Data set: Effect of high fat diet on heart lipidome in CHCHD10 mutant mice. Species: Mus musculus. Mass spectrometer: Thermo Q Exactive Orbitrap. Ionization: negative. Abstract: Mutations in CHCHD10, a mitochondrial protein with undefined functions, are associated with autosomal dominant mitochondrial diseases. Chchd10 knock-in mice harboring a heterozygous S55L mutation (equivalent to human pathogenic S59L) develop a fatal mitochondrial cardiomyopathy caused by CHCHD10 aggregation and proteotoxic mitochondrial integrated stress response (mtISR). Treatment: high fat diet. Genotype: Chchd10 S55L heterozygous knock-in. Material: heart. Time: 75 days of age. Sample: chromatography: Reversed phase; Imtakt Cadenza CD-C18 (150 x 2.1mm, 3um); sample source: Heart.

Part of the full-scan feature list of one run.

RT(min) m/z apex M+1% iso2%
16.69 885.6914 5.3e5 - -
16.69 884.8741 4.8e5 - -
16.69 221.2672 2.5e5 - -
16.69 713.5569 1.8e5 - -
16.69 856.5898 1.7e5 - -
16.71 221.6409 6.1e5 - -
16.71 1026.4763 3.9e5 43 -
16.71 986.4766 2.3e5 - -
16.73 886.2510 6.2e5 63 -
16.73 969.5107 3.6e5 - -
16.73 221.5155 1.7e5 - -
16.73 221.8918 1.1e5 - -
16.75 920.5662 6.4e5 - -
16.75 792.5558 5.2e5 - -
16.75 1015.5087 4.2e5 79 -
16.75 693.9969 3.2e5 - -
16.77 732.4962 6.1e5 44 -
16.77 293.1758 3.5e5 - -
16.77 869.5681 3.3e5 - -
16.77 297.1526 1.3e5 - -
16.79 821.5378 5.0e5 - -
16.79 231.9311 4.3e5 - -
16.81 842.5479 3.5e5 - -
16.81 1193.7535 3.0e5 - -
16.81 740.5478 2.4e5 - -
16.81 1573.0910 2.3e5 - -
16.81 205.1477 1.2e5 - -
16.87 1596.0993 2.8e5 - -
16.87 918.4827 2.0e5 - -
16.87 694.9924 1.9e5 - -
16.88 758.5130 3.3e5 - -
16.88 874.5598 3.0e5 - -
16.88 726.5097 2.4e5 - -
16.88 851.5210 2.0e5 - -
16.88 1225.7783 2.0e5 - -
16.90 900.5745 2.5e5 - -
16.92 585.3285 6.5e5 52 -
16.92 877.5809 4.8e5 - -
16.94 760.5148 5.3e5 34 -
16.94 902.5533 2.7e5 - -
16.96 772.5297 5.9e5 - -
16.96 1584.1206 2.9e5 - -
16.96 932.5201 2.6e5 - -
16.96 1299.7781 2.3e5 - -
16.96 854.5306 2.3e5 - -
16.98 801.9619 3.3e5 36 -
16.98 200.8933 3.0e5 - -
16.98 803.1437 2.6e5 - -
16.98 200.7679 1.7e5 - -
17.02 811.4924 1.3e5 - -
17.02 1466.9721 1.0e5 - -
17.04 807.5738 1.2e5 - -
17.04 699.4958 1.1e5 - -
17.04 207.8201 6.5e4 - -
17.06 1537.0579 2.8e5 - -
17.06 1559.0541 2.2e5 - -
17.08 929.5362 5.9e5 44 -
17.08 898.5687 3.7e5 - -
17.08 1574.1040 2.5e5 - -
17.08 203.8555 1.2e5 - -
17.08 215.3901 1.0e5 - -
17.09 207.1464 2.9e5 - -
17.09 761.5162 1.2e5 - -
17.09 829.2130 1.2e5 - -
17.11 958.5326 2.1e5 78 -
17.13 207.3974 1.4e5 - -
17.13 233.1542 1.3e5 - -
17.13 249.9778 1.3e5 - -
17.13 829.1932 1.2e5 - -
17.15 769.5565 6.0e5 32 -
17.15 872.5628 2.7e5 - -
17.15 830.4999 1.7e5 - -
17.15 811.4924 7.0e4 - -
17.17 873.5492 4.1e5 60 23
17.17 822.5662 2.4e5 - -
17.17 912.5346 2.2e5 - -
17.17 880.5512 1.7e5 - -
17.17 770.5151 1.4e5 - -
17.17 1538.0551 1.4e5 - -
17.17 859.5297 1.3e5 - -
17.19 821.5500 2.5e5 - -
17.21 964.5519 1.6e5 - -
17.21 1266.9827 1.3e5 - -
17.21 877.5789 9.2e4 - -
17.21 602.8917 8.5e4 - -
17.23 840.5773 2.7e5 50 -
17.23 857.5154 2.4e5 - -
17.23 858.5239 2.2e5 - -
17.23 748.5637 1.4e5 - -
17.23 689.5590 1.4e5 - -
17.23 913.5462 1.3e5 - -
17.23 885.4603 1.2e5 - -
17.25 1443.0901 1.3e5 - -
17.25 817.5696 1.2e5 - -
17.25 831.4997 1.0e5 - -
17.25 758.5110 8.5e4 - -
17.25 865.5230 7.1e4 - -
17.27 688.4931 3.9e5 47 -
17.27 1487.0306 1.7e5 101 -
17.27 690.5626 1.0e5 - -
